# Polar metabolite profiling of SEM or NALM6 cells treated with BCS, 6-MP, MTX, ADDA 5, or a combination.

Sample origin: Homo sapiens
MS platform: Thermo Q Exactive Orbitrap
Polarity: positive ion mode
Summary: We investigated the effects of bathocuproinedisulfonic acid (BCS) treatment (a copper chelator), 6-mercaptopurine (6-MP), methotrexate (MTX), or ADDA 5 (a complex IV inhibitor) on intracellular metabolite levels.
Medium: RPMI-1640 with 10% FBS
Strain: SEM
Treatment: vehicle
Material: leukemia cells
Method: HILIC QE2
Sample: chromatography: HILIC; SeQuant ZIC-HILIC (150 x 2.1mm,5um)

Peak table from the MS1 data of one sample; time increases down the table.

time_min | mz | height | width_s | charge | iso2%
9.68 | 237.108 | 3.7e5 | 21 | - | -
9.68 | 242.126 | 2.5e5 | 18 | - | -
9.68 | 399.130 | 2.3e5 | 16 | - | -
9.68 | 516.152 | 2.2e5 | 13 | - | -
9.68 | 375.091 | 2.1e5 | 41 | - | -
9.68 | 153.071 | 2.1e5 | 13 | - | -
9.68 | 97.028 | 1.9e5 | 64 | - | -
9.68 | 102.091 | 1.7e5 | 15 | - | -
9.68 | 445.977 | 1.1e5 | 18 | - | -
9.71 | 787.123 | 4.1e5 | 12 | - | -
9.71 | 166.026 | 3.6e5 | 26 | - | -
9.71 | 181.090 | 3.2e5 | 26 | - | -
9.71 | 367.115 | 3.0e5 | 9 | - | -
9.73 | 389.121 | 8.9e5 | 12 | - | -
9.73 | 110.057 | 8.1e5 | 13 | - | -
9.73 | 427.105 | 5.7e5 | 12 | - | -
9.73 | 71.073 | 4.3e5 | 18 | - | -
9.73 | 222.029 | 3.5e5 | 19 | - | -
9.73 | 306.263 | 2.4e5 | 28 | - | -
9.73 | 264.047 | 2.2e5 | 23 | - | -
9.73 | 150.128 | 2.0e5 | 53 | - | -
9.73 | 421.335 | 1.3e5 | 34 | - | -
9.76 | 122.096 | 1.1e6 | 196 | - | -
9.76 | 395.160 | 3.8e5 | 12 | - | -
9.76 | 550.206 | 2.8e5 | 7 | - | -
9.78 | 171.138 | 1.1e6 | 679 | - | -
9.78 | 104.107 | 6.0e5 | 10 | - | -
9.78 | 80.973 | 3.2e5 | 26 | - | -
9.78 | 187.081 | 3.1e5 | 19 | - | -
9.78 | 130.159 | 2.3e5 | 32 | - | -
9.78 | 80.973 | 1.4e5 | 16 | - | -
9.80 | 86.096 | 8.0e5 | 18 | - | -
9.80 | 269.099 | 7.0e5 | 301 | - | -
9.80 | 184.009 | 4.8e5 | 12 | - | -
9.80 | 298.096 | 4.4e5 | 18 | - | -
9.80 | 368.082 | 3.7e5 | 10 | - | -
9.80 | 401.139 | 2.7e5 | 18 | - | -
9.80 | 279.159 | 2.5e5 | 629 | - | -
9.80 | 115.039 | 2.0e5 | 26 | - | -
9.80 | 446.068 | 1.5e5 | 9 | - | -
9.80 | 121.045 | 1.2e5 | 13 | - | -
9.83 | 88.076 | 8.8e5 | 306 | - | -
9.83 | 176.055 | 2.9e5 | 13 | - | -
9.83 | 173.201 | 1.6e5 | 18 | - | -
9.85 | 691.137 | 8.5e5 | 13 | - | -
9.85 | 179.064 | 2.7e5 | 47 | - | -
9.85 | 92.046 | 2.0e5 | 20 | - | -
9.85 | 407.081 | 1.5e5 | 19 | - | -
9.85 | 176.103 | 1.2e5 | 12 | - | -
9.88 | 139.055 | 1.2e6 | 12 | - | -
9.88 | 710.116 | 7.8e5 | 16 | 1 | -
9.88 | 116.034 | 7.2e5 | 13 | - | -
9.88 | 136.060 | 5.0e5 | 13 | - | -
9.88 | 584.145 | 2.8e5 | 32 | - | -
9.88 | 713.118 | 2.7e5 | 7 | - | -
9.88 | 222.097 | 1.5e5 | 31 | - | -
9.90 | 437.092 | 5.4e5 | 23 | 1 | -
9.90 | 184.046 | 3.0e5 | 18 | - | -
9.90 | 174.128 | 2.7e5 | 658 | - | -
9.90 | 430.037 | 2.3e5 | 16 | - | -
9.90 | 138.055 | 2.2e5 | 40 | - | -
9.90 | 376.098 | 2.1e5 | 12 | - | -
9.90 | 184.107 | 1.9e5 | 20 | - | -
9.90 | 262.092 | 1.9e5 | 47 | - | -
9.90 | 76.458 | 1.8e5 | 9 | - | -
9.90 | 261.060 | 1.3e5 | 16 | - | -
9.90 | 164.143 | 1.1e5 | 20 | - | -
9.93 | 114.091 | 9.8e5 | 22 | - | -
9.93 | 309.079 | 3.3e5 | 12 | - | -
9.93 | 355.011 | 2.2e5 | 10 | - | -
9.93 | 164.067 | 2.1e5 | 44 | - | -
9.93 | 692.139 | 2.0e5 | 15 | - | -
9.93 | 336.139 | 1.9e5 | 13 | - | -
9.93 | 560.078 | 1.7e5 | 13 | - | -
9.93 | 570.130 | 1.6e5 | 7 | - | -
9.93 | 616.171 | 1.4e5 | 13 | - | -
9.93 | 126.266 | 1.3e5 | 9 | - | -
9.93 | 305.086 | 1.3e5 | 7 | - | -
9.93 | 461.064 | 1.1e5 | 13 | - | -
9.95 | 530.055 | 3.4e5 | 15 | - | -
9.95 | 184.099 | 3.3e5 | 12 | - | -
9.95 | 197.092 | 2.8e5 | 48 | - | -
9.95 | 198.076 | 2.3e5 | 18 | - | -
9.95 | 323.097 | 1.4e5 | 20 | - | -
9.97 | 261.071 | 1.1e6 | 16 | 1 | -
9.97 | 981.141 | 3.7e5 | 12 | - | -
9.97 | 454.118 | 3.6e5 | 18 | - | -
9.97 | 272.999 | 3.0e5 | 15 | - | -
9.97 | 379.059 | 2.3e5 | 25 | - | -
9.97 | 511.072 | 2.0e5 | 10 | - | -
9.97 | 234.097 | 2.0e5 | 39 | - | -
9.97 | 199.144 | 1.9e5 | 29 | - | -
9.97 | 433.330 | 1.7e5 | 29 | - | -
9.97 | 441.059 | 1.6e5 | 18 | - | -
9.97 | 274.103 | 1.5e5 | 19 | - | -
9.97 | 219.097 | 1.2e5 | 16 | - | -
9.97 | 147.073 | 1.2e5 | 18 | - | -
9.97 | 475.047 | 1.1e5 | 9 | - | -
10.00 | 214.071 | 8.9e5 | 16 | - | -
10.00 | 216.087 | 5.0e5 | 16 | - | -
